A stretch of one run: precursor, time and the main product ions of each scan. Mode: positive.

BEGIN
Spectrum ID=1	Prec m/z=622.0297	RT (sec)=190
idx,Ion m/z,INTENSITY
1,227.054,6
2,228.025,7
3,238.145,7
4,267.942,7
5,270.151,6
6,274.930,6
7,284.970,6
8,287.949,5
9,303.012,53
10,304.017,14
11,339.221,6
12,343.146,6
13,351.964,7
14,389.035,5
15,394.985,5
16,427.968,5
17,464.063,6
18,472.963,6
19,473.064,5
20,512.967,5
21,519.100,6
22,539.994,9
23,540.021,9
24,553.077,9
25,560.321,7
26,567.461,6
27,606.123,6
28,622.027,100
END

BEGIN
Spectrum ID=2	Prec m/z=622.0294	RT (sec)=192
idx,Ion m/z,INTENSITY
1,206.963,11
2,221.084,8
3,232.948,9
4,251.128,13
5,261.040,10
6,263.105,14
7,272.047,9
8,295.193,13
9,300.989,11
10,303.014,100
11,304.025,10
12,321.140,9
13,335.015,10
14,355.105,9
15,393.936,9
16,394.985,8
17,405.105,11
18,413.233,15
19,427.247,13
20,439.126,9
21,455.992,9
22,465.129,9
23,477.994,19
24,504.957,8
25,510.156,9
26,550.975,9
27,619.317,13
28,622.025,88
END

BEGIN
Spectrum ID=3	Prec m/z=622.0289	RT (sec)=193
idx,Ion m/z,INTENSITY
1,181.138,6
2,270.022,9
3,275.013,7
4,285.136,6
5,291.938,7
6,295.154,6
7,303.011,21
8,310.944,8
9,315.116,7
10,323.159,6
11,335.051,7
12,349.005,7
13,383.083,7
14,393.963,7
15,395.120,9
16,402.853,6
17,408.113,6
18,441.018,5
19,443.054,8
20,444.120,6
21,457.986,7
22,460.031,6
23,477.992,25
24,539.998,13
25,547.986,5
26,558.049,5
27,606.277,6
28,622.029,100
END

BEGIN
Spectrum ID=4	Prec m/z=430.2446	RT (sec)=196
idx,Ion m/z,INTENSITY
1,176.093,13
2,179.103,9
3,216.123,100
4,217.085,13
5,217.128,21
6,223.085,11
7,228.062,22
8,262.013,5
9,273.037,12
10,277.163,7
11,285.106,10
12,308.967,6
13,311.113,8
14,330.058,8
15,333.159,8
16,347.113,7
17,379.142,11
18,395.242,6
19,397.162,7
20,402.205,11
21,425.217,6
22,430.239,6
END

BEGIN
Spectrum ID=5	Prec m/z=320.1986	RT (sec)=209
idx,Ion m/z,INTENSITY
1,184.111,5
2,198.126,10
3,199.127,5
4,203.144,6
5,215.113,4
6,216.103,7
7,218.154,4
8,223.092,4
9,225.086,5
10,227.157,4
11,253.027,6
12,255.101,5
13,259.093,6
14,260.133,4
15,270.998,4
16,272.148,3
17,276.197,3
18,300.197,100
19,301.199,14
20,302.203,4
21,304.141,5
22,310.064,3
23,312.004,5
24,318.203,10
END

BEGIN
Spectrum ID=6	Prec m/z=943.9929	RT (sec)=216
idx,Ion m/z,INTENSITY
1,220.178,13
2,331.215,11
3,358.017,17
4,379.175,17
5,389.120,12
6,442.470,18
7,463.433,12
8,481.133,12
9,509.181,17
10,539.960,13
11,582.877,12
12,599.225,11
13,615.635,27
14,631.989,23
15,648.469,13
16,656.049,16
17,677.575,16
18,696.204,12
19,707.513,14
20,720.353,11
21,725.107,11
22,728.822,12
23,735.014,11
24,741.146,12
25,755.193,12
26,764.163,15
27,782.240,14
28,943.988,100
END

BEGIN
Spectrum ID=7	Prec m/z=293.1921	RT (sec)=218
idx,Ion m/z,INTENSITY
1,175.147,10
2,175.175,12
3,177.938,8
4,183.118,12
5,199.152,16
6,201.123,13
7,211.064,8
8,211.147,16
9,216.118,8
10,220.138,14
11,221.096,13
12,227.134,8
13,228.040,17
14,230.106,100
15,233.117,12
16,239.109,13
17,241.031,14
18,248.118,16
19,249.147,15
20,256.124,12
21,257.158,8
22,259.039,9
23,271.126,11
24,275.153,4
25,276.163,14
26,283.081,13
END

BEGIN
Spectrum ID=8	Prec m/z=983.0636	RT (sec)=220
idx,Ion m/z,INTENSITY
1,312.993,9
2,412.851,8
3,450.160,7
4,525.225,7
5,533.652,6
6,538.148,6
7,599.180,7
8,602.919,8
9,618.615,11
10,638.359,7
11,645.017,9
12,655.036,7
13,668.217,7
14,725.961,6
15,740.223,10
16,759.051,7
17,790.247,7
18,797.195,7
19,808.231,6
20,819.108,8
21,847.535,6
22,866.394,8
23,870.266,7
24,904.383,7
25,909.259,7
26,922.014,100
27,922.129,11
28,923.012,22
END

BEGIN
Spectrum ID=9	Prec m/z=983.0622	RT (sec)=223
idx,Ion m/z,INTENSITY
1,183.112,7
2,418.790,8
3,420.101,6
4,435.158,5
5,483.215,9
6,543.113,8
7,554.071,6
8,555.075,6
9,611.101,8
10,629.099,5
11,631.021,6
12,647.470,7
13,647.752,6
14,664.553,6
15,697.504,6
16,743.441,7
17,784.182,6
18,850.232,6
19,853.287,6
20,862.184,6
21,871.938,6
22,884.960,5
23,922.013,100
24,923.023,32
25,926.902,8
26,943.013,7
27,980.007,6
28,981.326,5
END

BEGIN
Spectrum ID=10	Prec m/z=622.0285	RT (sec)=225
idx,Ion m/z,INTENSITY
1,265.102,7
2,293.200,7
3,303.047,7
4,330.051,11
5,349.130,8
6,359.124,8
7,365.129,7
8,365.183,7
9,374.963,9
10,391.200,9
11,393.974,7
12,395.260,13
13,395.957,10
14,403.017,7
15,414.185,10
16,433.990,7
17,452.126,11
18,453.431,7
19,455.982,13
20,457.120,9
21,473.051,8
22,477.999,8
23,540.012,8
24,578.218,7
25,579.130,8
26,599.099,8
27,605.121,10
28,622.030,100
END

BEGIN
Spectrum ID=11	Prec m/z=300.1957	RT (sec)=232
idx,Ion m/z,INTENSITY
1,173.103,4
2,182.110,5
3,184.077,8
4,198.128,4
5,199.147,4
6,200.147,3
7,204.099,5
8,212.096,1
9,216.130,3
10,223.106,3
11,223.151,4
12,224.123,4
13,226.098,2
14,226.155,3
15,231.866,3
16,233.154,2
17,238.829,2
18,239.032,3
19,239.105,4
20,248.115,4
21,254.193,2
22,257.157,5
23,297.078,3
24,300.197,100
END

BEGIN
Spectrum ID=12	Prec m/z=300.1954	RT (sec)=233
idx,Ion m/z,INTENSITY
1,171.104,7
2,192.098,4
3,192.128,9
4,194.106,5
5,198.131,8
6,200.142,17
7,203.146,9
8,208.036,8
9,212.145,8
10,217.124,8
11,225.059,6
12,227.054,6
13,239.112,8
14,241.200,6
15,255.070,6
16,256.207,5
17,257.138,14
18,257.190,12
19,286.182,6
20,300.195,100
END

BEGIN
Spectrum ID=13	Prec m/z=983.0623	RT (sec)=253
idx,Ion m/z,INTENSITY
1,226.094,10
2,278.130,9
3,348.070,11
4,359.031,15
5,397.263,13
6,485.290,11
7,491.255,12
8,527.264,14
9,572.311,9
10,587.322,8
11,617.109,11
12,617.169,8
13,640.912,9
14,653.497,8
15,690.655,9
16,717.011,9
17,739.181,12
18,746.106,15
19,760.212,10
20,795.274,11
21,795.344,9
22,819.256,10
23,829.985,9
24,921.211,9
25,922.007,100
26,923.006,16
27,931.263,12
28,947.258,10
END

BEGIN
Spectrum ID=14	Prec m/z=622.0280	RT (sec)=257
idx,Ion m/z,INTENSITY
1,247.065,8
2,274.145,8
3,286.038,10
4,317.058,7
5,317.095,9
6,321.036,7
7,323.078,8
8,335.954,9
9,344.020,13
10,359.201,7
11,362.149,6
12,365.231,8
13,375.203,7
14,392.142,8
15,393.965,7
16,412.945,6
17,419.147,8
18,428.178,8
19,445.981,8
20,458.735,10
21,468.764,7
22,475.251,8
23,476.016,8
24,477.995,9
25,498.652,9
26,540.001,15
27,541.018,8
28,622.029,100
END

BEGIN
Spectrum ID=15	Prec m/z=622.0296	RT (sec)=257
idx,Ion m/z,INTENSITY
1,193.121,20
2,205.052,12
3,247.172,14
4,267.172,11
5,270.132,15
6,277.180,15
7,290.124,15
8,291.196,14
9,317.059,12
10,337.102,15
11,352.179,16
12,357.163,11
13,361.122,12
14,365.092,18
15,378.998,15
16,388.948,13
17,392.199,14
18,393.964,17
19,396.070,15
20,415.104,12
21,424.226,11
22,425.179,15
23,446.651,13
24,449.247,15
25,540.003,40
26,552.046,12
27,620.412,15
28,622.030,100
END

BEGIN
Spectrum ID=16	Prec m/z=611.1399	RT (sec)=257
idx,Ion m/z,INTENSITY
1,203.146,22
2,204.107,18
3,249.106,12
4,303.048,100
5,304.056,13
6,304.166,12
7,315.118,14
8,321.131,14
9,326.083,18
10,327.113,16
11,330.796,13
12,345.168,26
13,369.058,16
14,378.103,19
15,394.178,15
16,410.006,15
17,418.997,19
18,455.111,19
19,463.184,14
20,495.061,30
21,498.049,13
22,498.275,15
23,503.194,13
24,504.969,17
25,508.248,16
26,519.113,18
27,552.224,13
28,560.315,17
END

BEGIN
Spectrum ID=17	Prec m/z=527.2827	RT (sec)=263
idx,Ion m/z,INTENSITY
1,177.130,24
2,183.113,17
3,185.128,17
4,203.144,21
5,208.103,21
6,231.179,24
7,234.088,21
8,239.055,17
9,241.200,19
10,253.170,19
11,258.133,21
12,266.045,20
13,271.206,100
14,289.213,60
15,307.170,23
16,317.019,17
17,317.134,17
18,320.149,18
19,365.136,21
20,385.196,21
21,409.177,16
22,413.195,19
23,445.263,27
24,456.222,30
25,463.262,24
26,470.265,30
27,509.236,19
28,524.227,17
END

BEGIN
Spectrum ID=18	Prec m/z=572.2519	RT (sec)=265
idx,Ion m/z,INTENSITY
1,201.132,7
2,215.139,8
3,222.114,7
4,236.051,6
5,262.076,6
6,293.172,7
7,318.246,7
8,333.118,6
9,347.125,5
10,361.029,6
11,363.156,10
12,395.187,7
13,427.236,7
14,435.190,7
15,481.091,5
16,492.279,6
17,503.752,8
18,513.068,6
19,517.191,7
20,519.225,6
21,536.227,9
22,551.299,6
23,552.219,6
24,554.242,57
25,555.248,34
26,556.254,5
27,570.263,6
28,572.260,100
END

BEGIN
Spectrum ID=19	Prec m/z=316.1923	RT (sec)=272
idx,Ion m/z,INTENSITY
1,171.123,3
2,175.993,4
3,185.098,3
4,185.144,4
5,189.055,22
6,189.132,3
7,189.167,4
8,192.098,5
9,195.119,3
10,199.115,3
11,201.054,7
12,202.117,4
13,209.126,4
14,213.123,4
15,214.131,4
16,215.069,17
17,215.099,3
18,223.114,3
19,225.112,3
20,240.135,3
21,246.053,4
22,256.164,5
23,259.117,3
24,271.130,6
25,271.201,4
26,303.050,4
27,314.236,4
28,316.189,100
END

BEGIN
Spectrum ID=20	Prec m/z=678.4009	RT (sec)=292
idx,Ion m/z,INTENSITY
1,203.109,4
2,267.176,2
3,269.190,9
4,297.186,3
5,313.179,23
6,314.178,7
7,315.197,19
8,316.202,4
9,330.173,2
10,331.190,100
11,332.194,16
12,347.197,2
13,353.177,2
14,371.182,2
END

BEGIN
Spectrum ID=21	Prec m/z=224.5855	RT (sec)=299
idx,Ion m/z,INTENSITY
1,178.087,12
2,184.839,7
3,187.074,100
4,188.079,14
5,189.079,11
6,199.074,13
7,207.032,19
END

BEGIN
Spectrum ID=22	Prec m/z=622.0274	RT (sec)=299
idx,Ion m/z,INTENSITY
1,255.214,11
2,277.140,15
3,337.134,11
4,339.158,12
5,339.211,13
6,353.074,11
7,369.196,13
8,383.177,11
9,390.928,12
10,393.971,12
11,424.461,14
12,425.164,13
13,427.242,11
14,429.075,11
15,455.356,11
16,461.941,13
17,476.031,18
18,476.994,17
19,513.341,13
20,523.354,14
21,535.264,16
22,544.088,11
23,547.062,12
24,553.116,14
25,557.274,17
26,558.358,18
27,565.025,15
28,622.029,100
END

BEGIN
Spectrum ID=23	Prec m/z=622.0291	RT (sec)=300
idx,Ion m/z,INTENSITY
1,190.049,7
2,211.151,9
3,243.142,8
4,266.122,12
5,285.221,8
6,293.246,7
7,301.180,7
8,305.171,7
9,309.160,7
10,351.143,7
11,373.227,6
12,376.137,11
13,391.466,6
14,393.202,6
15,400.151,8
16,415.655,6
17,415.998,7
18,432.254,7
19,452.091,7
20,457.197,7
21,462.993,10
22,485.280,8
23,519.182,8
24,540.008,11
25,558.035,10
26,567.346,7
27,620.385,6
28,622.030,100
END

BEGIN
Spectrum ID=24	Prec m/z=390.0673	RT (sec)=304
idx,Ion m/z,INTENSITY
1,172.074,14
2,180.091,17
3,195.129,18
4,202.971,9
5,203.109,11
6,221.007,11
7,228.120,14
8,238.154,15
9,247.035,13
10,257.031,20
11,288.136,10
12,297.138,17
13,314.180,17
14,323.072,19
15,325.002,27
16,327.194,12
17,327.227,16
18,329.164,15
19,330.292,13
20,343.013,36
21,345.028,10
22,355.225,12
23,361.022,100
24,371.267,13
25,372.148,13
26,373.265,13
27,379.034,93
28,387.250,15
END

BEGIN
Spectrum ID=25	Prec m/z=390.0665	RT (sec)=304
idx,Ion m/z,INTENSITY
1,202.049,10
2,203.000,10
3,203.104,9
4,243.173,9
5,257.007,9
6,257.039,10
7,273.190,13
8,286.025,10
9,318.939,8
10,325.003,34
11,326.013,8
12,327.983,10
13,328.993,9
14,338.182,10
15,343.010,25
16,344.012,9
17,345.975,10
18,357.211,23
19,358.034,12
20,359.008,9
21,361.023,100
22,362.025,14
23,365.026,9
24,374.146,9
25,374.237,13
26,379.036,98
27,380.040,19
28,386.025,9
END

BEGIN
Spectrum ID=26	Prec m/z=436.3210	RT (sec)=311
idx,Ion m/z,INTENSITY
1,177.093,3
2,192.114,2
3,199.116,3
4,213.158,2
5,224.114,3
6,226.163,3
7,239.169,2
8,243.154,3
9,257.187,2
10,284.938,2
11,296.894,2
12,306.153,2
13,312.057,2
14,317.167,2
15,323.010,3
16,323.199,2
17,327.248,2
18,331.211,3
19,337.185,3
20,341.159,3
21,343.062,2
22,351.071,2
23,377.214,3
24,380.264,2
25,380.882,2
26,387.090,2
27,389.098,2
28,436.321,100
END

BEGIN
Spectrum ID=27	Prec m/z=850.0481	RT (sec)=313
idx,Ion m/z,INTENSITY
1,206.952,7
2,271.097,6
3,343.144,6
4,350.200,7
5,355.067,6
6,374.204,5
7,387.061,5
8,399.110,11
9,400.193,6
10,429.143,8
11,432.969,7
12,456.753,6
13,497.319,6
14,524.308,6
15,531.530,9
16,555.103,8
17,568.132,5
18,617.293,6
19,631.198,7
20,660.680,5
21,662.224,6
22,694.597,6
23,716.309,5
24,763.367,7
25,777.350,6
26,794.435,6
27,807.999,100
28,808.999,24
END

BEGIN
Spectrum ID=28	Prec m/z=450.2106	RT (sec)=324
idx,Ion m/z,INTENSITY
1,188.144,24
2,189.162,15
3,210.133,15
4,222.072,13
5,225.128,17
6,233.143,15
7,235.132,14
8,239.060,13
9,253.175,25
10,270.144,37
11,275.052,14
12,281.062,14
13,289.174,19
14,299.255,13
15,307.084,16
16,315.195,29
17,343.160,16
18,347.117,14
19,353.155,21
20,363.151,19
21,381.192,26
22,389.164,22
23,390.190,90
24,391.186,31
25,407.176,23
26,411.284,12
27,426.203,14
28,450.212,100
END

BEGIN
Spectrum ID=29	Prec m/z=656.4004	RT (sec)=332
idx,Ion m/z,INTENSITY
1,181.084,15
2,217.122,12
3,227.148,14
4,229.014,9
5,233.067,13
6,263.177,9
7,267.104,10
8,280.975,9
9,296.086,10
10,307.195,10
11,321.206,13
12,327.148,10
13,339.191,58
14,340.191,33
15,355.194,14
16,357.199,100
17,358.205,24
18,359.219,12
19,361.192,10
20,375.083,9
21,451.057,10
22,492.974,9
23,496.689,10
24,515.146,10
25,618.227,9
26,636.967,10
27,653.327,11
28,654.011,9
END

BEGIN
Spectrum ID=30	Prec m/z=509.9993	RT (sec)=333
idx,Ion m/z,INTENSITY
1,187.156,37
2,189.160,40
3,203.176,32
4,215.138,31
5,221.152,45
6,249.180,38
7,289.023,38
8,300.163,32
9,328.292,38
10,339.207,30
11,386.476,39
12,390.283,31
13,391.173,43
14,395.474,32
15,424.469,100
16,425.293,29
17,427.096,34
18,431.136,41
19,439.272,30
20,449.328,28
21,465.220,29
22,467.357,50
23,468.345,29
24,473.196,35
25,485.173,36
26,485.352,40
27,492.935,31
28,508.382,30
END

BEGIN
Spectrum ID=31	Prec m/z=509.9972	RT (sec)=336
idx,Ion m/z,INTENSITY
1,177.091,47
2,187.146,59
3,249.185,45
4,266.748,55
5,269.154,53
6,285.167,46
7,287.148,45
8,287.984,68
9,327.130,52
10,331.185,47
11,353.285,61
12,370.172,49
13,375.719,70
14,395.477,49
15,395.978,51
16,405.049,45
17,410.179,45
18,410.311,51
19,426.336,46
20,433.204,47
21,439.236,64
22,452.492,70
23,461.226,49
24,467.350,76
25,495.302,47
26,507.308,100
27,508.221,51
28,508.377,45
END

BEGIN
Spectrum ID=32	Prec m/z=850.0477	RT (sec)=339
idx,Ion m/z,INTENSITY
1,273.031,10
2,345.204,10
3,355.074,27
4,367.185,15
5,369.214,9
6,372.104,9
7,379.164,8
8,415.096,10
9,434.162,9
10,474.046,9
11,501.257,9
12,509.104,9
13,525.160,8
14,533.086,9
15,550.157,8
16,554.004,10
17,561.136,59
18,562.137,24
19,589.530,8
20,601.326,11
21,637.256,8
22,638.292,11
23,721.009,10
24,733.067,9
25,735.135,8
26,807.999,100
27,808.992,14
28,847.171,8
END

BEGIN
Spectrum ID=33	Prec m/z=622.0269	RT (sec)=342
idx,Ion m/z,INTENSITY
1,176.038,13
2,199.112,11
3,201.017,13
4,201.164,15
5,225.080,19
6,231.094,12
7,239.188,15
8,277.153,18
9,344.207,13
10,363.177,13
11,365.202,12
12,383.118,12
13,409.166,20
14,422.317,15
15,433.061,11
16,452.999,14
17,458.885,12
18,485.980,11
19,521.134,12
20,538.288,17
21,538.947,14
22,546.235,11
23,559.149,13
24,561.026,16
25,573.301,25
26,619.231,27
27,620.282,22
28,622.025,100
END

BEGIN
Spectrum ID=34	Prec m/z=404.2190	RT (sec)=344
idx,Ion m/z,INTENSITY
1,175.015,26
2,176.020,4
3,221.159,3
4,227.053,4
5,231.051,5
6,231.078,4
7,232.087,3
8,234.083,3
9,245.057,3
10,259.204,3
11,259.807,3
12,268.958,3
13,275.064,20
14,275.092,3
15,283.110,3
16,299.200,3
17,307.245,3
18,313.094,3
19,317.108,3
20,326.043,3
21,331.132,100
22,332.136,20
23,343.185,2
24,348.123,3
25,349.257,3
26,357.226,3
27,366.291,3
28,387.190,6
END

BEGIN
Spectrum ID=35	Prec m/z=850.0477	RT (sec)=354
idx,Ion m/z,INTENSITY
1,264.054,9
2,277.073,6
3,294.077,7
4,357.238,7
5,393.293,6
6,401.064,9
7,433.066,10
8,437.191,10
9,438.289,7
10,455.307,6
11,498.356,6
12,507.300,8
13,539.247,7
14,566.644,7
15,586.145,6
16,653.397,6
17,657.376,6
18,663.488,6
19,675.973,11
20,676.347,6
21,692.096,6
22,698.637,8
23,763.265,7
24,789.112,7
25,807.996,100
26,809.019,13
27,815.322,7
28,831.483,7
END

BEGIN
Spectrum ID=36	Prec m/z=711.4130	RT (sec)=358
idx,Ion m/z,INTENSITY
1,331.192,19
2,341.181,10
3,349.203,47
4,350.210,12
5,365.198,12
6,366.197,11
7,367.217,28
8,369.233,10
9,371.187,10
10,375.187,58
11,387.209,12
12,391.062,10
13,393.195,76
14,394.192,25
15,410.172,13
16,411.203,100
17,412.207,42
18,413.209,12
19,458.250,10
20,483.303,13
21,506.086,10
22,517.269,11
23,524.275,12
24,593.252,23
25,634.255,10
26,653.292,14
27,709.423,13
28,711.420,42
END

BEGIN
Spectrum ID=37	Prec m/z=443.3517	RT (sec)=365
idx,Ion m/z,INTENSITY
1,175.139,20
2,179.108,28
3,185.131,26
4,191.148,20
5,199.108,20
6,225.165,27
7,243.173,47
8,247.171,19
9,251.176,32
10,253.199,19
11,259.173,26
12,267.179,54
13,268.187,19
14,269.191,55
15,273.178,25
16,273.259,35
17,285.061,29
18,285.181,100
19,286.191,34
20,287.198,35
21,289.253,21
22,307.243,20
23,311.237,20
24,323.240,36
25,407.326,24
26,408.334,22
27,425.333,34
28,443.347,81
END

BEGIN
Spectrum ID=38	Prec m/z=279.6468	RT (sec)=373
idx,Ion m/z,INTENSITY
1,181.018,4
2,184.075,21
3,187.079,10
4,192.089,9
5,193.093,11
6,193.131,6
7,225.076,10
8,226.016,13
9,228.978,33
10,236.168,9
11,240.039,11
12,240.100,100
13,241.111,23
14,247.102,5
15,250.890,14
16,261.058,6
17,262.120,10
18,272.827,7
19,273.000,10
20,277.206,14
END

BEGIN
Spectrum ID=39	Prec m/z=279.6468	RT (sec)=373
idx,Ion m/z,INTENSITY
1,162.948,11
2,179.094,35
3,181.034,34
4,181.065,30
5,184.071,58
6,185.087,27
7,192.956,19
8,203.178,18
9,204.109,20
10,205.119,24
11,210.967,16
12,218.112,11
13,221.044,20
14,223.144,14
15,228.975,17
16,231.140,21
17,233.070,17
18,234.138,10
19,235.164,20
20,238.218,17
21,240.102,100
22,240.277,19
23,241.101,19
24,243.086,23
25,247.166,25
26,257.068,17
27,257.104,15
28,258.037,18
END

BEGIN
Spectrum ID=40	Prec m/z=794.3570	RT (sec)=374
idx,Ion m/z,INTENSITY
1,184.073,9
2,233.154,8
3,238.159,7
4,292.208,21
5,313.179,11
6,328.252,7
7,352.228,10
8,413.241,6
9,417.297,6
10,451.189,12
11,455.186,8
12,461.210,9
13,519.126,7
14,521.571,7
15,542.314,8
16,555.186,6
17,558.241,9
18,597.926,7
19,621.162,6
20,674.311,13
21,688.185,7
22,718.300,7
23,734.354,18
24,735.333,11
25,736.381,8
26,743.400,6
27,766.975,7
28,794.358,100
END

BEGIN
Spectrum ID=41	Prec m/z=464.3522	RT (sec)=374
idx,Ion m/z,INTENSITY
1,182.060,18
2,189.165,4
3,192.111,4
4,193.146,7
5,205.195,4
6,232.973,6
7,233.118,5
8,240.102,6
9,263.231,4
10,265.151,5
11,271.179,8
12,287.204,5
13,296.094,6
14,296.927,4
15,327.015,4
16,328.126,4
17,337.273,26
18,338.304,5
19,376.148,5
20,376.216,6
21,388.151,7
22,394.876,4
23,406.213,5
24,412.143,5
25,426.333,4
26,427.272,5
27,432.328,6
28,464.353,100
END

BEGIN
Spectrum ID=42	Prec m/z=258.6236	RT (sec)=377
idx,Ion m/z,INTENSITY
1,184.094,38
2,184.833,24
3,192.965,31
4,198.145,41
5,210.970,75
6,228.975,100
7,241.139,37
8,256.266,31
9,257.099,35
END

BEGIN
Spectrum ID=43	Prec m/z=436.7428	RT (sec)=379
idx,Ion m/z,INTENSITY
1,184.076,74
2,199.147,30
3,219.011,27
4,240.095,100
5,241.105,30
6,242.063,32
7,267.090,23
8,274.001,25
9,280.141,79
10,282.138,36
11,289.153,83
12,296.056,23
13,297.215,27
14,310.211,41
15,315.197,28
16,319.191,77
17,324.269,27
18,327.113,39
19,337.204,91
20,355.215,27
21,357.101,32
22,365.156,22
23,371.143,27
24,389.162,26
25,401.167,25
26,413.169,32
27,419.164,25
28,426.219,37
END

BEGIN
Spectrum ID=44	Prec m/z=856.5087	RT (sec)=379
idx,Ion m/z,INTENSITY
1,184.073,3
2,283.020,3
3,318.130,3
4,337.169,4
5,337.275,4
6,371.223,5
7,391.228,4
8,442.228,2
9,483.248,88
10,484.252,10
11,485.256,6
12,505.303,2
13,510.285,3
14,522.346,3
15,539.301,3
16,539.823,4
17,541.386,3
18,542.319,100
19,543.324,17
20,544.324,3
21,544.360,3
22,547.313,2
23,576.217,3
24,610.747,2
25,630.241,3
26,641.479,2
27,662.188,3
28,803.520,3
END

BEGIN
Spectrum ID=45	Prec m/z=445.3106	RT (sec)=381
idx,Ion m/z,INTENSITY
1,187.131,5
2,189.161,3
3,196.087,7
4,229.057,4
5,236.166,8
6,258.042,6
7,261.129,9
8,271.219,5
9,283.233,5
10,307.246,6
11,319.961,6
12,337.205,6
13,339.191,7
14,345.183,4
15,351.255,6
16,353.157,5
17,355.164,4
18,367.262,4
19,376.135,5
20,378.982,5
21,383.306,5
22,407.183,7
23,407.299,3
24,407.326,4
25,408.195,6
26,413.264,12
27,423.189,7
28,445.314,100
END

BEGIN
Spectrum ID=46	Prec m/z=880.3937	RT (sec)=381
idx,Ion m/z,INTENSITY
1,263.015,6
2,282.192,7
3,309.225,6
4,319.222,7
5,322.874,7
6,335.256,7
7,361.102,8
8,421.259,6
9,439.248,6
10,468.429,8
11,473.368,8
12,475.282,9
13,485.260,6
14,494.327,8
15,567.104,7
16,576.014,7
17,613.260,7
18,655.629,6
19,697.393,12
20,734.120,7
21,755.881,9
22,760.374,14
23,761.468,6
24,820.383,40
25,821.371,10
26,841.553,9
27,842.076,6
28,880.393,100
END

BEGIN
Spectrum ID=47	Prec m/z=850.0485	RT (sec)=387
idx,Ion m/z,INTENSITY
1,184.075,23
2,229.119,7
3,294.023,7
4,295.133,6
5,335.247,8
6,351.028,7
7,372.367,7
8,387.078,12
9,387.193,10
10,440.276,6
11,445.233,7
12,482.176,6
13,493.107,7
14,520.259,6
15,529.276,6
16,532.323,7
17,532.666,6
18,675.978,6
19,686.378,6
20,694.435,6
21,698.320,6
22,731.636,6
23,749.709,6
24,757.315,6
25,779.307,6
26,808.002,100
27,808.984,19
28,809.985,11
END

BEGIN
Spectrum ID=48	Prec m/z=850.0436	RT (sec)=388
idx,Ion m/z,INTENSITY
1,211.166,5
2,216.136,5
3,297.313,5
4,329.118,5
5,348.219,4
6,431.237,4
7,458.316,4
8,496.992,4
9,498.257,12
10,523.151,4
11,616.504,5
12,630.191,4
13,654.422,5
14,662.956,5
15,697.034,4
16,713.172,4
17,734.325,4
18,750.332,4
19,752.326,5
20,772.547,5
21,789.428,5
22,796.526,5
23,801.372,5
24,807.998,100
25,808.116,5
26,809.005,22
27,844.514,6
28,848.487,6
END

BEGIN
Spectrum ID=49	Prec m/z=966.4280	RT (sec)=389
idx,Ion m/z,INTENSITY
1,205.159,7
2,269.086,5
3,321.182,6
4,359.220,5
5,404.255,11
6,411.324,5
7,439.311,5
8,446.302,6
9,465.283,6
10,467.238,6
11,493.317,5
12,499.121,5
13,584.262,5
14,599.069,5
15,601.268,6
16,611.285,5
17,639.384,6
18,731.253,5
19,749.089,5
20,780.457,7
21,846.430,6
22,889.537,5
23,906.409,25
24,907.407,16
25,908.421,8
26,911.311,6
27,963.628,6
28,966.425,100
END

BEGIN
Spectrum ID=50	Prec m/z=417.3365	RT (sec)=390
idx,Ion m/z,INTENSITY
1,175.115,46
2,189.156,22
3,190.161,31
4,191.111,41
5,215.140,45
6,216.941,25
7,217.155,29
8,219.213,43
9,227.143,24
10,247.167,26
11,250.175,28
12,255.205,27
13,257.193,23
14,265.188,30
15,269.190,40
16,271.208,23
17,274.191,23
18,281.221,25
19,287.207,77
20,288.205,30
21,325.259,24
22,343.268,47
23,363.297,32
24,381.317,100
25,399.321,83
26,400.322,23
27,401.326,23
28,417.333,60
END

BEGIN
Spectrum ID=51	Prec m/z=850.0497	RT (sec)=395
idx,Ion m/z,INTENSITY
1,199.095,10
2,274.183,11
3,283.114,11
4,301.018,10
5,337.275,10
6,372.206,13
7,376.245,11
8,396.204,12
9,419.227,9
10,431.070,9
11,511.133,11
12,540.256,9
13,548.135,9
14,549.531,8
15,551.316,10
16,593.190,8
17,622.992,8
18,623.412,9
19,650.946,11
20,665.178,9
21,675.967,10
22,683.233,10
23,727.290,9
24,733.003,9
25,736.393,10
26,737.208,12
27,808.004,100
28,809.006,13
END

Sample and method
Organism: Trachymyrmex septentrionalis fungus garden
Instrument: maXis
Method: C18 reversed phase, ESI, maXis Q-TOF
Material: fungus garden
Extract: dichloromethane/methanol
Title: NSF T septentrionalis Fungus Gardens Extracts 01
